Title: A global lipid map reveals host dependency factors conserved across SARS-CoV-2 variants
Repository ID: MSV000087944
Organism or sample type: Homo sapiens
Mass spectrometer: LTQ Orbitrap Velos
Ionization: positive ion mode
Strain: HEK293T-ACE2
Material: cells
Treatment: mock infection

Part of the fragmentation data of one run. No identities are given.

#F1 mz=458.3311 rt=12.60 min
tall: 131.9801, 414.2745
medium: 158.1335, 292.1775, 293.1585, 309.2047, 310.2654, 312.1898, 338.2598, 422.3603, 440.2885, 441.2367
short: 290.1860, 291.2761, 321.9979, 330.1765, 354.4135, 424.2082

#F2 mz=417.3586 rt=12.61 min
tall: 108.1060, 132.1016, 184.1260, 189.9232, 238.8176, 247.9243, 250.1597, 271.8862, 276.1199, 300.7973, 311.2931, 351.0587, 362.9893

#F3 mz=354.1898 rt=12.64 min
tall: 88.0607
medium: 97.0748, 103.0776, 151.1986, 175.2124, 228.1233, 271.2303, 336.3914, 337.2813
short: 174.1323, 253.2087, 267.2995, 270.1930, 309.1962, 312.2906, 318.2304, 322.3914, 326.3042

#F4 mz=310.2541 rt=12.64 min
tall: 310.2545
short: 293.2849

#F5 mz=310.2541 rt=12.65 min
tall: 265.2904, 292.2081, 293.2376
medium: 111.1288, 114.0103, 135.1441, 148.8999, 178.1407, 193.2499, 215.9670, 226.2286, 237.2923, 253.0426, 254.2494, 264.2248, 267.2634, 274.1768, 282.3338

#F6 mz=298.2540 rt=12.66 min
tall: 298.2542
short: 245.2261

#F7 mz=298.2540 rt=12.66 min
tall: 280.2372, 281.2427
medium: 238.1941, 253.2453
short: 111.1394, 128.0930, 165.1892, 178.0193

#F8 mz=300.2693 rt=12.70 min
tall: 300.1465, 300.2697
medium: 299.2577, 300.1764
short: 299.1679, 299.3154, 300.0932, 300.2078, 300.2383, 300.3210

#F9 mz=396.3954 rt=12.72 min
tall: 99.8808, 131.0869, 155.1013, 170.7918, 200.8537, 282.2723, 283.1156, 312.8286, 326.6868, 351.1050

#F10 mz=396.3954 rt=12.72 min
tall: 266.1654, 314.3105, 336.4166, 364.3765, 378.3874, 379.2552
medium: 110.9980, 124.1214, 142.9895, 158.0759, 173.1067, 187.0873, 227.0744, 260.0398, 272.1257, 283.1392, 295.1873, 376.3722

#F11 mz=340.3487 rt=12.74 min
tall: 256.5981, 257.5708
short: 258.3476

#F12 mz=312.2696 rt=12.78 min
tall: 312.2702, 312.3271
medium: 311.2574, 312.3629
short: 311.2949, 312.0862, 312.1790

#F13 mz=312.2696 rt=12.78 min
tall: 228.1703, 277.2202, 284.2343, 294.3159, 295.3305
medium: 85.0233, 97.1363, 109.1436, 140.0778, 153.0152, 155.0648, 160.0770, 198.9957, 252.2281, 253.9365, 259.1365, 268.2977, 271.1359

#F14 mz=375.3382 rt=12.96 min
tall: 313.3024
medium: 92.8809, 138.0794, 234.0562, 247.9850, 266.1861, 311.2899, 312.2951, 375.3399

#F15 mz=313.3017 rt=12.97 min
tall: 312.2694, 312.2997, 313.3018
medium: 313.2727
short: 312.1747, 312.2444, 312.3642, 313.1832, 313.3673

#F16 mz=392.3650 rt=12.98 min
tall: 128.0968, 130.0412, 149.0244, 263.2130, 311.8837, 358.4135

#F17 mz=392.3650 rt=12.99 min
tall: 374.2207, 375.2800
medium: 149.0167, 150.0641, 167.0291, 168.0137, 261.0829, 263.2321, 279.0919, 280.2114, 330.0122, 336.2157, 351.0941, 356.0236
short: 114.1310, 315.1283, 346.1964, 364.2212

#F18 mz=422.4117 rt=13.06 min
tall: 166.1763, 206.2089, 311.9239, 326.3237, 329.0062, 339.9251, 344.2186, 365.0090, 366.3433, 380.2977, 405.3557
medium: 105.0755, 117.0377, 200.1620, 252.1623, 308.1007, 328.1510, 363.0990

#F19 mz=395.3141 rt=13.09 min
tall: 377.3963, 395.3110
medium: 95.1226, 151.1147, 191.2442, 209.0649, 259.1873, 265.2441, 277.3215, 311.2892, 325.2739, 337.2486, 345.4195, 351.2310, 359.2908, 378.3900
short: 297.1045, 313.2948

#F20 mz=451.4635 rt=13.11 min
tall: 433.3493
medium: 137.1225, 282.1555, 284.3131, 285.2117, 333.3021, 353.2772, 355.3731, 364.4060, 369.4166, 391.1163, 392.2008, 393.1753, 406.2073, 407.4359, 415.4277, 434.2536, 436.3173

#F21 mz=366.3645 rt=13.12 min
tall: 100.0994, 101.0833, 248.1916, 266.2276, 282.2778, 283.2359
medium: 196.1449, 197.1367, 210.1256, 211.1191, 225.1559, 239.1840, 247.2021, 253.2148, 267.2101, 281.2440, 295.2299, 309.2718

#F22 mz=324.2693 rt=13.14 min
tall: 289.3120, 306.1984, 307.2650
medium: 163.1306, 169.9330, 179.1933, 186.0288, 200.2144, 225.2141, 254.3182, 265.2851, 266.0958, 268.1961
short: 195.1234, 226.0571, 228.1931, 261.1731, 267.2081

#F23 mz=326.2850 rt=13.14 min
tall: 326.2854
medium: 325.2732, 326.1918
short: 326.1040, 326.3341, 326.3759

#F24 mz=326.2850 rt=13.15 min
tall: 267.1993, 280.2288, 308.1277, 309.2792
medium: 158.0145, 174.2051, 183.1917, 187.0741, 200.9966, 202.1719, 230.1932, 235.1685, 252.2382, 284.1599, 290.3288, 292.9669, 298.2631, 311.2647

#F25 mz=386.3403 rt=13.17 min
tall: 145.1252, 316.3084, 367.3228, 368.3311, 369.3519
medium: 109.1089, 147.1011, 159.1799, 173.1869, 190.2293, 213.1803, 219.1749, 261.3220, 273.1359, 274.2597, 287.2974, 315.2209, 330.2587

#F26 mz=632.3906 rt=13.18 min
tall: 131.0292, 225.1119, 235.1042
medium: 197.0742, 207.1736, 209.0886, 251.1943, 301.1591, 329.2475, 405.2417, 509.2400, 537.3320, 572.4250
short: 147.1013, 198.9452, 223.1646, 311.2224, 327.2471

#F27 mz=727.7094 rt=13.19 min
tall: 364.3735
medium: 255.2859, 283.2773, 396.3569, 397.2581, 485.4343, 633.5450, 666.6154, 667.7598, 669.5247, 709.9420, 710.7289
short: 420.3014, 425.2463, 464.7923, 603.4821, 676.3891, 677.5554

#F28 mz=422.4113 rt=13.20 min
tall: 271.0622, 380.8442, 404.3093, 405.4781
medium: 221.2725, 224.0912, 241.2046, 265.2854, 295.1326, 323.3348, 333.3403, 340.3420, 345.4013, 373.0591, 386.9965, 390.4559, 402.3747, 403.2428

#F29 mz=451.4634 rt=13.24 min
tall: 284.1534, 285.0845, 331.3084, 368.1724, 373.0432, 393.0840, 409.2421, 433.2902, 434.3268
medium: 148.0225, 282.8362, 297.0936, 315.0597, 353.0388, 369.3618, 379.0363, 415.1770, 436.1585

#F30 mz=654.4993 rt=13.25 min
tall: 184.0740, 185.0777
medium: 186.0785

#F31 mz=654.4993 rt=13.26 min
tall: 183.9922, 184.9901
medium: 186.0144
short: 513.4819

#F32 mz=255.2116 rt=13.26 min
tall: 173.1339, 199.1488, 255.2124
medium: 92.9263, 117.0097, 117.9602, 121.0891, 140.1141, 143.0866, 184.0723, 185.1329, 190.9187, 194.0108, 213.1654, 218.7794, 235.1415

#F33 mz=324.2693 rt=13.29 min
tall: 282.3067, 306.2036, 307.2769
medium: 156.9939, 177.2157, 198.1672, 200.1821, 224.1468, 226.2469, 230.0162, 236.1858, 242.0844, 253.1765, 260.3132, 264.2973, 265.1797, 268.2269, 283.1771

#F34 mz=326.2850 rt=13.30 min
tall: 326.2851
medium: 325.2729, 326.1917
short: 326.1035, 326.3148, 326.3341, 326.3748

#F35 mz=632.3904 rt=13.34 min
tall: 130.9674, 224.9935, 235.0504, 251.0398, 329.1165, 405.1079
medium: 147.0565, 196.9782, 198.9974, 207.1182, 209.0826, 223.0971, 301.0498, 327.1002, 459.2588, 509.2346
short: 537.2075, 614.0186

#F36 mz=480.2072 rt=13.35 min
tall: 295.2132, 313.2208
medium: 149.1942, 163.1590, 167.0385, 167.9637, 195.1208, 197.1771, 199.9277, 243.2372, 245.2751, 267.2785, 279.2934, 354.1819, 397.3311, 438.3996, 461.2750, 462.5018

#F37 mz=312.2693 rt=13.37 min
tall: 312.2699, 312.3253
medium: 311.2968, 312.1786
short: 311.2589, 312.0833, 312.1999, 312.2174, 312.2410, 312.3626

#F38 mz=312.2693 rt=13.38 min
tall: 294.2473, 295.2155
medium: 102.0751, 130.1161, 135.1385, 151.1547, 186.1629, 211.2413, 227.2114, 229.2657, 234.2415, 248.2614, 249.1757, 252.2900, 266.2835, 277.3245, 280.2242, 284.3015

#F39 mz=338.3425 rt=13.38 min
tall: 338.3429
short: 256.2645

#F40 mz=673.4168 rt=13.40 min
tall: 495.5085, 613.3511, 614.4070, 655.6229, 656.3756
medium: 333.3143, 363.7682, 440.9864, 484.3667, 496.3984, 531.2004, 572.4675, 586.4755, 599.4330, 611.5454, 615.1942, 629.5562, 635.6089

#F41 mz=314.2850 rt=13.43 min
tall: 314.2852
medium: 313.2733, 314.1921
short: 313.3290, 313.3650, 314.0153, 314.1024, 314.1599, 314.3309

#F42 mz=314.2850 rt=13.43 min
tall: 214.1490, 241.0693, 296.2187, 297.1765
medium: 142.0958, 151.0130, 187.0904, 205.0459, 206.1203, 211.1080, 237.2991, 256.0206, 268.9340, 269.7131, 278.2860, 282.2189, 282.9366, 303.0512

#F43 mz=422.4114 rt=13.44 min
tall: 404.3568, 405.3612
medium: 189.1897, 195.0954, 203.1953, 304.2509, 328.9407, 335.3185, 342.3238, 349.2197, 361.9951, 364.9639, 367.2942, 377.3033, 384.4201, 385.2970, 387.4166, 402.4157

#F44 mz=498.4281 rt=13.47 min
tall: 284.1417, 331.3000, 332.2515, 333.3977, 378.2559, 440.3707, 442.5229, 463.3814, 479.7659, 480.5218, 481.4207
medium: 330.3621, 357.3078, 367.2892, 409.1527, 416.3158, 462.5636, 489.8657

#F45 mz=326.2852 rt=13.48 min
tall: 326.2853
medium: 325.2732, 326.1925
short: 325.3316, 326.1033, 326.3437, 326.3759

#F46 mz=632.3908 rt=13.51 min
tall: 130.9965, 235.0549, 251.0897
medium: 184.0049, 193.0057, 197.0958, 207.0697, 209.0715, 225.0660, 301.0824, 311.2036, 313.2001, 327.1478, 329.1556, 405.2110, 509.2425, 614.4979
short: 117.0470

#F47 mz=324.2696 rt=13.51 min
tall: 324.2698
medium: 323.2576, 324.3215
short: 324.0994, 324.1774, 324.2416

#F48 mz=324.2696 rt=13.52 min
tall: 282.3166, 306.3453, 307.3400
medium: 142.1540, 151.1779, 177.1801, 190.1911, 195.2144, 200.2227, 217.9567, 223.2301, 226.1966, 228.1405, 256.2592, 278.2896, 279.1189, 280.2996, 288.2186

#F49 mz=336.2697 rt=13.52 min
tall: 336.2697
medium: 335.2573
short: 336.0846, 336.1750, 336.3291, 336.3664

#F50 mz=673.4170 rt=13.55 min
tall: 495.5189
medium: 615.2640, 637.4410, 655.2318, 656.2312
short: 266.2335, 387.2926, 459.3723, 476.4343, 506.3510, 517.4865, 537.3906, 554.0217, 558.9313, 568.2679, 585.6884, 587.5521, 623.5453

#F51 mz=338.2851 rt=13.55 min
tall: 338.2858
medium: 256.2648

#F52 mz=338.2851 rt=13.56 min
tall: 256.2311, 321.2274
medium: 237.0652, 257.2143, 303.3475, 320.1378
short: 128.1434, 198.1780, 212.2501, 226.1768, 239.1193, 240.1106, 254.9041, 280.1400, 293.1964, 296.2764, 302.2112, 330.1296

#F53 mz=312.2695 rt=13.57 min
tall: 294.2944, 295.1876
medium: 83.1085, 95.1021, 174.0706, 200.0232, 224.1000, 252.1435, 254.0437, 267.2217, 276.2715
short: 97.1067, 141.1502, 143.0686, 176.1484, 231.1415, 241.2502, 241.9992

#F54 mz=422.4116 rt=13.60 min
tall: 404.4113, 405.4272
medium: 133.1446, 159.0689, 178.1556, 201.2522, 218.2741, 228.1275, 287.1802, 293.3502, 304.2615, 318.3006, 329.0186, 363.0690, 364.0876, 366.2708, 380.8893, 392.6725

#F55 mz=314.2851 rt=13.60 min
tall: 314.2853
medium: 313.2732, 314.1924
short: 313.3228, 314.0153, 314.1008, 314.1590, 314.3114

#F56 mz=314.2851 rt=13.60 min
tall: 296.2661, 297.2884
medium: 92.0827, 141.9707, 156.1455, 182.0964, 214.1046, 215.2705, 221.1706, 226.1718, 230.1209, 232.2487, 239.2512, 269.1429, 272.2661, 285.1946, 287.0197, 298.1003

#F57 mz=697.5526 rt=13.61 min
tall: 227.2274, 254.2653, 272.2819, 433.3575, 460.3360, 534.3396, 599.4922, 635.6768, 640.2186, 653.5783, 670.5760, 679.5494, 680.5226
medium: 199.0520, 223.1693, 471.1955, 591.4770, 673.1930

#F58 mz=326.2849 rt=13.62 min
tall: 326.2853
medium: 325.2734, 326.1919
short: 325.3285, 326.1063, 326.3120, 326.3424, 326.3591, 326.3765

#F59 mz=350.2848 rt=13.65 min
tall: 350.2855
medium: 171.1207
short: 115.0940, 133.1040, 135.0832, 143.0887, 218.1577

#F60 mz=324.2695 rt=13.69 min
tall: 200.2260, 296.3374, 306.2506, 307.2095
medium: 158.0576, 177.1001, 197.1319, 211.0762, 230.9389, 240.1646, 247.2909, 250.2961, 252.1757, 254.0966, 263.2092, 264.0846, 282.0291, 289.3079
